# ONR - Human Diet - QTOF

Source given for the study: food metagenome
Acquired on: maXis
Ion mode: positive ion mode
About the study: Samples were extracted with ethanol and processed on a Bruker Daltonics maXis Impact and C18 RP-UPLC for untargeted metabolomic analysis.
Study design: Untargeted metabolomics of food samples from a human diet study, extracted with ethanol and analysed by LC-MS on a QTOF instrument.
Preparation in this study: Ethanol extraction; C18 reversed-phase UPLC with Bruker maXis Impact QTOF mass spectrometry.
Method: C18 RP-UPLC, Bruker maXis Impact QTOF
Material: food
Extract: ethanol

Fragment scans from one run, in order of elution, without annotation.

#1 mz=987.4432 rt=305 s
n           Product m/z Abundance
1           987.444     100
2           163.060     4
3           653.363     2
4           295.102     2
5           245.119     2
6           583.337     2
7           762.070     2
8           395.270     2
9           275.124     2
10          455.275     1
11          296.192     1

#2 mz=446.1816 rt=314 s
n           Product m/z Abundance
1           264.124     100
2           164.070     79
3           250.107     68
4           265.126     21
5           251.111     13
6           266.134     10
7           372.146     6
8           121.063     6
9           87.042      6
10          370.169     5
11          165.073     5
12          150.054     5
13          236.093     4

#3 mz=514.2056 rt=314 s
n           Product m/z Abundance
1           274.141     100
2           318.132     48
3           296.150     39
4           256.131     19
5           275.144     13
6           319.136     10
7           234.148     6
8           297.151     6
9           452.197     4

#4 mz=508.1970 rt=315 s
n           Product m/z Abundance
1           312.123     100
2           164.070     25
3           313.128     23
4           131.049     15
5           434.159     9
6           107.048     8
7           298.108     7
8           103.054     7
9           137.059     5
10          165.075     5

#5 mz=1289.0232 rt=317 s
n           Product m/z Abundance
1           475.222     100
2           583.325     49
3           326.171     42
4           227.102     36
5           1057.542    22
6           476.231     19
7           1058.538    19
8           584.332     15
9           455.261     13
10          888.465     10
11          639.354     9
12          1059.544    9
13          603.277     9
14          296.203     8

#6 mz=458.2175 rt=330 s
n           Product m/z Abundance
1           278.139     100
2           164.071     24
3           279.140     19
4           264.123     9
5           121.065     8
6           384.182     7

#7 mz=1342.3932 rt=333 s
n           Product m/z Abundance
1           475.221     100
2           583.324     61
3           1057.541    45
4           326.170     44
5           227.102     33
6           638.351     26
7           1058.547    23
8           1032.603    20
9           455.270     19
10          476.225     19
11          300.191     19
12          584.317     13
13          620.360     12
14          1059.538    12

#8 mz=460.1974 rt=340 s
n           Product m/z Abundance
1           264.123     100
2           164.070     38
3           265.126     23
4           386.156     8
5           165.087     5
6           137.058     5
7           266.131     4

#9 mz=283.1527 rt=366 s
n           Product m/z Abundance
1           201.054     100
2           135.044     27
3           171.044     20
4           143.049     20
5           115.054     17
6           173.060     8
7           159.044     5

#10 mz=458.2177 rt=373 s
n           Product m/z Abundance
1           278.139     100
2           164.070     28
3           279.141     18
4           264.122     9
5           384.181     8
6           121.066     5
7           280.147     4

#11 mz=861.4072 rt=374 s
n           Product m/z Abundance
1           861.410     100
2           537.303     2
3           439.189     1
4           439.693     1
5           163.063     1
6           700.345     1

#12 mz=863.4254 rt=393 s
n           Product m/z Abundance
1           863.421     100
2           540.307     14
3           104.108     10
4           481.235     10
5           518.331     4

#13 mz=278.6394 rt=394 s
n           Product m/z Abundance
1           184.073     100
2           104.108     66
3           162.946     43
4           136.931     41
5           125.000     38
6           112.991     34
7           180.957     33
8           86.096      24
9           131.000     20
10          240.097     19
11          118.921     17
12          154.941     17
13          166.063     16
14          192.956     15

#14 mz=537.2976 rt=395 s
n           Product m/z Abundance
1           481.233     100
2           104.107     35
3           146.981     20
4           482.236     15
5           335.258     14
6           86.097      6

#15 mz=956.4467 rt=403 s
n           Product m/z Abundance
1           334.141     100
2           337.273     57
3           335.147     23
4           338.274     11
5           478.291     10

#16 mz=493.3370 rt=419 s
n           Product m/z Abundance
1           184.073     100
2           313.274     24
3           239.234     17
4           155.009     11
5           125.001     8
6           337.273     8
7           86.096      6
8           314.278     6
9           257.249     5
10          95.085      4

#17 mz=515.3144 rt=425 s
n           Product m/z Abundance
1           459.249     100
2           104.107     37
3           313.272     22
4           460.254     17
5           513.359     17
6           146.981     16
7           184.074     10
8           265.254     7
9           86.095      6
10          339.290     6
11          247.244     4

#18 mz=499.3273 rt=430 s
n           Product m/z Abundance
1           184.073     100
2           104.107     21
3           459.247     21
4           313.274     20
5           185.077     16
6           339.293     10
7           496.344     8
8           460.248     8
9           497.346     7
10          124.998     5
11          314.276     4
12          441.240     4

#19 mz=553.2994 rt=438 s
n           Product m/z Abundance
1           553.298     100
2           495.343     24
3           551.633     12
4           496.352     11
5           550.641     10
6           551.321     9
7           529.318     7
8           451.351     6
9           135.119     6
10          267.119     5

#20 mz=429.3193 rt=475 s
n           Product m/z Abundance
1           429.319     100
2           311.296     11
3           312.299     5
4           427.210     4
5           343.219     3

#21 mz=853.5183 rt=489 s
n           Product m/z Abundance
1           853.514     100
2           309.277     38
3           133.086     8
4           310.279     4
5           107.069     3
6           851.490     3
7           419.234     3
8           787.986     3
9           850.514     3
10          851.002     3
11          787.472     3
12          377.258     2

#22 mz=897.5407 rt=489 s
n           Product m/z Abundance
1           897.538     100
2           309.279     44
3           310.280     8
4           133.086     5
5           894.543     4
6           831.497     4
7           895.530     3
8           895.595     3
9           200.951     3
10          437.232     3

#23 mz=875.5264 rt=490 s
n           Product m/z Abundance
1           875.526     100
2           309.277     31
3           377.266     27
4           310.281     9
5           133.085     5
6           378.271     4
7           177.111     3
8           809.990     3
9           399.242     3
10          831.485     3
11          461.220     3
12          163.000     2
13          481.253     2
14          787.466     2

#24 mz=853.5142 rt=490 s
n           Product m/z Abundance
1           853.512     100
2           377.266     42
3           309.278     26
4           378.270     14
5           310.283     9
6           451.190     8
7           133.086     6
8           377.156     3
9           311.284     3
10          393.212     2
11          525.292     2
12          452.191     2
13          461.220     2
14          787.974     2

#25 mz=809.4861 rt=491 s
n           Product m/z Abundance
1           809.484     100
2           309.278     37
3           335.165     17
4           409.202     12
5           310.285     8
6           184.073     7
7           456.226     7
8           411.209     5
9           337.206     4
10          410.205     4
11          393.230     4
12          336.168     4
13          453.318     4
14          89.059      4

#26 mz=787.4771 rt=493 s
n           Product m/z Abundance
1           184.073     100
2           787.473     62
3           309.279     29
4           310.285     7
5           185.074     6
6           133.086     4

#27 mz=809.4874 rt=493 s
n           Product m/z Abundance
1           809.487     100
2           309.278     35
3           184.072     12
4           310.282     11
5           531.265     4
6           807.491     4
7           133.088     4
8           806.979     3
9           305.159     3
10          787.480     3
11          625.529     3
12          806.499     3
13          743.440     3
14          177.113     2

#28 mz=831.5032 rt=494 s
n           Product m/z Abundance
1           831.500     100
2           309.280     36
3           310.282     13
4           133.084     9
5           184.074     7
6           828.995     5
7           687.636     4
8           828.515     3
9           645.590     3
10          765.960     3
11          177.110     3

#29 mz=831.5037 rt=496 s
n           Product m/z Abundance
1           831.501     100
2           309.279     35
3           310.286     8
4           184.072     7
5           809.492     7
6           765.455     6
7           89.060      5
8           287.150     5
9           829.542     4
10          829.064     4
11          178.119     4

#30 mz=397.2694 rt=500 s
n           Product m/z Abundance
1           311.295     100
2           135.045     23
3           312.299     14
4           365.246     7
5           339.222     6
6           115.959     5

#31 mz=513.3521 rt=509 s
n           Product m/z Abundance
1           350.257     100
2           231.144     51
3           387.242     34
4           223.047     33
5           350.758     31
6           331.215     25
7           313.206     25
8           112.027     24
9           295.194     23
10          149.011     13
11          131.002     11
12          332.219     10
13          311.198     10
14          240.148     10

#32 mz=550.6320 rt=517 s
n           Product m/z Abundance
1           550.630     100
2           547.401     3
3           471.378     3
4           123.042     3
5           379.281     2

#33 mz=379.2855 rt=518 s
n           Product m/z Abundance
1           379.285     100
2           339.225     20
3           321.217     16
4           322.211     13
5           131.002     11
6           340.230     5
7           112.993     5
8           223.054     5
9           325.203     4
10          358.238     4
11          209.079     4
12          363.320     3
13          323.145     3

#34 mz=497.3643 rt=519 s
n           Product m/z Abundance
1           497.364     100
2           140.069     21
3           495.349     8
4           463.323     5
5           464.326     3
6           137.058     2
7           495.580     2
8           237.113     2
9           184.072     2
10          465.331     2
11          380.265     2
12          478.344     2
13          327.231     2
14          209.078     1

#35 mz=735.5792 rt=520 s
n           Product m/z Abundance
1           379.285     100
2           380.287     26
3           184.074     12
4           376.275     6

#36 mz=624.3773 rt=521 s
n           Product m/z Abundance
1           622.029     100
2           540.006     12
3           477.990     5
4           624.376     4

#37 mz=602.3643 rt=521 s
n           Product m/z Abundance
1           602.364     100
2           309.279     13
3           310.281     3
4           311.284     2
5           99.044      2
6           479.249     1

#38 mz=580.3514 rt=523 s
n           Product m/z Abundance
1           580.351     100
2           309.279     13
3           310.281     3
4           578.663     1
5           135.118     1
6           89.059      1
7           283.260     1
8           99.045      1
9           393.203     1
10          331.179     1

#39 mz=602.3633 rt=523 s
n           Product m/z Abundance
1           602.366     100
2           309.279     16
3           310.283     4
4           505.354     3
5           135.001     3

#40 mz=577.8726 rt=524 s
n           Product m/z Abundance
1           309.282     100
2           310.283     21

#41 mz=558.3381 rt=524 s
n           Product m/z Abundance
1           558.337     100
2           309.279     9
3           310.284     3
4           89.062      1
5           135.115     1

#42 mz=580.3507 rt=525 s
n           Product m/z Abundance
1           580.350     100
2           309.281     70
3           578.665     26
4           310.281     14

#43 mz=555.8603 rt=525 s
n           Product m/z Abundance
1           309.279     100
2           553.256     35
3           552.640     30
4           310.279     25
5           554.268     14

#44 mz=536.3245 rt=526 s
n           Product m/z Abundance
1           536.322     100
2           309.279     19
3           310.282     4
4           135.118     3
5           95.087      2
6           181.081     2
7           265.141     2

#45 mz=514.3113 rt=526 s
n           Product m/z Abundance
1           514.310     100
2           309.277     9
3           511.345     3
4           310.280     2
5           179.107     2
6           197.076     2
7           512.349     2
8           511.309     2
9           511.252     2
10          256.261     2

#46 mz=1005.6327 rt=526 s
n           Product m/z Abundance
1           1005.634    100
2           309.281     2
3           310.280     2
4           155.069     1
5           306.281     1
6           599.493     1
7           311.274     1

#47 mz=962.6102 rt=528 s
n           Product m/z Abundance
1           962.608     100
2           310.282     1

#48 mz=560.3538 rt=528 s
n           Product m/z Abundance
1           560.352     100
2           309.278     10
3           558.340     8
4           558.838     6
5           310.284     4

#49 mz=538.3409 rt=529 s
n           Product m/z Abundance
1           538.339     100
2           309.278     14
3           536.611     4
4           310.281     2
5           536.579     2
6           311.295     2

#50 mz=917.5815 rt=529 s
n           Product m/z Abundance
1           917.581     100
2           309.279     1
3           310.289     1

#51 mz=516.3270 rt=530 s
n           Product m/z Abundance
1           516.327     100
2           309.279     15
3           310.283     3
4           184.073     2
5           95.088      2
6           89.060      2
7           305.159     2

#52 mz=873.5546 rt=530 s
n           Product m/z Abundance
1           873.555     100
2           310.279     1
3           309.280     1
4           133.085     1

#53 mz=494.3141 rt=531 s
n           Product m/z Abundance
1           494.313     100
2           309.280     7
3           109.101     4
4           158.965     4
5           492.323     4
6           133.083     3
7           135.002     3

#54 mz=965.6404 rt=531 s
n           Product m/z Abundance
1           965.640     100
2           309.279     5
3           961.609     2
4           962.621     2
5           310.283     2
6           829.530     2
7           963.621     2
8           353.304     1

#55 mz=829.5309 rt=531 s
n           Product m/z Abundance
1           829.529     100
2           184.074     3
3           687.623     2
4           230.962     1
5           758.642     1
6           487.415     1
7           253.219     1
8           688.641     1

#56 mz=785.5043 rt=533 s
n           Product m/z Abundance
1           184.073     100
2           785.500     55
3           146.982     5
4           185.077     5

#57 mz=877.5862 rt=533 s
n           Product m/z Abundance
1           877.587     100
2           309.278     2
3           310.279     1
4           874.571     1
5           146.980     1
6           875.809     1
7           808.580     1
8           873.561     1

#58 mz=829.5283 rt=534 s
n           Product m/z Abundance
1           309.278     100
2           184.072     51
3           687.638     27
4           133.085     23
5           310.284     16
6           207.098     14

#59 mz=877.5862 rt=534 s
n           Product m/z Abundance
1           877.586     100
2           309.279     2
3           310.283     2
4           873.553     2
5           874.568     2
6           875.559     1
7           808.584     1
8           237.108     1
9           603.529     1
10          146.982     1

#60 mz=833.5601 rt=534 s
n           Product m/z Abundance
1           833.560     100
2           184.076     2
3           309.283     1
4           310.279     1
5           830.531     1
6           123.042     1
7           831.545     1

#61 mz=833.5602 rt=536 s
n           Product m/z Abundance
1           833.560     100
2           184.072     5
3           830.531     3
4           309.276     2
5           829.520     2
6           831.539     1
7           86.096      1
8           577.517     1
9           399.194     1

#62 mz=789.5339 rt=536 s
n           Product m/z Abundance
1           789.534     100
2           184.073     65
3           185.076     5
4           786.601     4
5           787.602     3
6           310.282     3

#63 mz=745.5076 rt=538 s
n           Product m/z Abundance
1           745.508     100
2           184.073     3
3           310.284     1
4           309.284     1
5           311.291     1
6           185.076     1
7           743.475     1
8           603.534     1
9           605.549     1
10          311.153     1

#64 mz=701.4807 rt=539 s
n           Product m/z Abundance
1           701.481     100
2           184.071     4
3           309.279     2
4           211.093     1
5           197.080     1

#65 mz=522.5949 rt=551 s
n           Product m/z Abundance
1           522.598     100
2           184.075     24
3           80.946      5

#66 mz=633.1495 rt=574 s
n           Product m/z Abundance
1           633.149     100
2           355.069     10
3           357.068     10
4           223.063     6
5           358.065     4
6           356.069     4
7           301.061     4
8           225.060     4
9           283.046     4
10          373.098     3
11          224.065     3
12          431.091     3
13          287.010     3
14          299.065     3

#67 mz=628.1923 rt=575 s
n           Product m/z Abundance
1           355.071     100
2           223.063     49
3           356.072     35
4           299.062     33
5           285.009     30
6           281.051     24
7           225.047     19
8           267.000     16
9           224.065     16
10          359.030     16
11          371.101     13
12          357.067     13
13          207.034     12
14          341.021     12

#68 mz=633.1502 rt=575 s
n           Product m/z Abundance
1           633.150     100
2           357.068     14
3           355.070     13
4           223.064     10
5           268.997     10
6           356.075     8
7           225.052     7
8           299.067     6
9           301.062     6
10          73.047      5
11          281.048     5
12          224.068     5
13          302.068     5
14          374.092     5

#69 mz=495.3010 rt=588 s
n           Product m/z Abundance
1           495.299     100
2           184.889     8
3           184.073     7
4           493.326     4

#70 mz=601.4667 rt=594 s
n           Product m/z Abundance
1           601.468     100
2           599.430     6
3           284.815     5
4           162.904     4
5           184.889     4

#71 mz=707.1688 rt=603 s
n           Product m/z Abundance
1           707.169     100
2           373.102     5
3           356.074     4
4           357.067     4
5           355.070     4
6           223.064     4
7           361.026     4
8           286.013     3
9           299.068     3
10          431.088     3
11          283.049     3
12          359.034     3
13          342.015     3
14          225.056     2

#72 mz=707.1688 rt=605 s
n           Product m/z Abundance
1           707.168     100
2           357.068     12
3           355.073     6
4           223.063     4
5           431.088     4
6           184.074     4
7           284.816     4
8           361.028     4
9           356.069     4
10          73.047      3
11          301.058     3
12          299.061     3
13          287.005     2
14          225.051     2

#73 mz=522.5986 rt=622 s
n           Product m/z Abundance
1           522.598     100
2           190.899     7
3           184.070     4
4           357.145     4
5           235.137     3
6           179.107     3
7           477.181     3
8           209.075     3

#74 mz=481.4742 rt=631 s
n           Product m/z Abundance
1           282.281     100
2           226.217     89
3           227.220     22
4           283.282     18
5           281.292     15
6           243.243     12
7           299.308     12
8           225.233     11
9           179.068     5
10          195.098     5
11          123.040     5
12          193.086     4
13          254.250     4
14          481.473     4

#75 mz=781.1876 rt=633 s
n           Product m/z Abundance
1           781.189     100
2           184.073     24
3           355.071     17
4           356.071     16
5           357.069     15
6           301.062     9
7           285.012     7
8           300.065     7
9           281.053     7
10          358.064     7
11          73.046      6
12          343.014     6
13          371.096     6
14          223.063     6

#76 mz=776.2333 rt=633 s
n           Product m/z Abundance
1           355.069     100
2           299.061     40
3           359.029     38
4           429.091     35
5           356.071     32
6           184.073     32
7           371.102     31
8           223.064     28
9           357.070     25
10          341.019     23
11          285.009     21
12          281.053     20
13          297.082     19
14          149.046     16

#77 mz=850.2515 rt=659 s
n           Product m/z Abundance
1           355.070     100
2           371.101     36
3           356.073     35
4           429.087     33
5           357.068     25
6           299.062     25
7           223.064     23
8           359.027     21
9           372.102     16
10          341.018     15
11          281.049     14
12          297.082     12
13          430.089     11
14          445.117     10

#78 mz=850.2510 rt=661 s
n           Product m/z Abundance
1           355.069     100
2           356.069     67
3           371.102     43
4           359.025     28
5           357.067     24
6           372.102     21
7           223.061     20
8           429.090     19
9           281.049     19
10          299.059     18
11          341.020     18
12          225.041     16
13          300.063     15
14          149.046     11

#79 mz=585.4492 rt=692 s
n           Product m/z Abundance
1           585.449     100
2           529.383     6
3           582.406     5
4           181.084     4
5           123.041     3
6           530.390     3
7           222.118     2
8           209.082     2
9           583.226     2
10          137.056     2
11          237.111     2
12          251.122     2
13          211.091     2
14          249.111     2

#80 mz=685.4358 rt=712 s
n           Product m/z Abundance
1           685.436     100

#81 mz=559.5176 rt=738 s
n           Product m/z Abundance
1           559.515     100
2           197.080     6
3           195.098     6
4           237.107     5
5           175.032     5
6           557.411     4
7           557.372     4
8           182.089     4
9           313.162     4
10          209.076     3
11          255.125     3
12          329.155     3
13          283.112     3
14          415.213     3

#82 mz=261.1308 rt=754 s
n           Product m/z Abundance
1           261.130     100
2           189.091     4
3           259.121     3
4           147.079     3
5           219.120     3
6           164.109     2
7           245.154     2

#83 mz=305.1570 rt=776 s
n           Product m/z Abundance
1           305.158     100
2           303.144     12
3           212.240     5
4           221.121     4
5           219.140     4

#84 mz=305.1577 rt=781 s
n           Product m/z Abundance
1           305.156     100
2           303.143     11
3           212.236     5
4           167.994     4

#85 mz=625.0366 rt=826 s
n           Product m/z Abundance
1           622.029     100
2           623.032     17
3           540.006     11

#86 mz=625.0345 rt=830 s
n           Product m/z Abundance
1           622.029     100
2           623.032     18
3           540.006     12
4           477.990     4
5           558.016     4

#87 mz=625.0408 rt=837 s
n           Product m/z Abundance
1           622.028     100
2           623.032     18
3           540.006     11
4           477.990     4

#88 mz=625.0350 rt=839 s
n           Product m/z Abundance
1           622.029     100
2           623.032     18
3           540.006     11
4           477.990     4
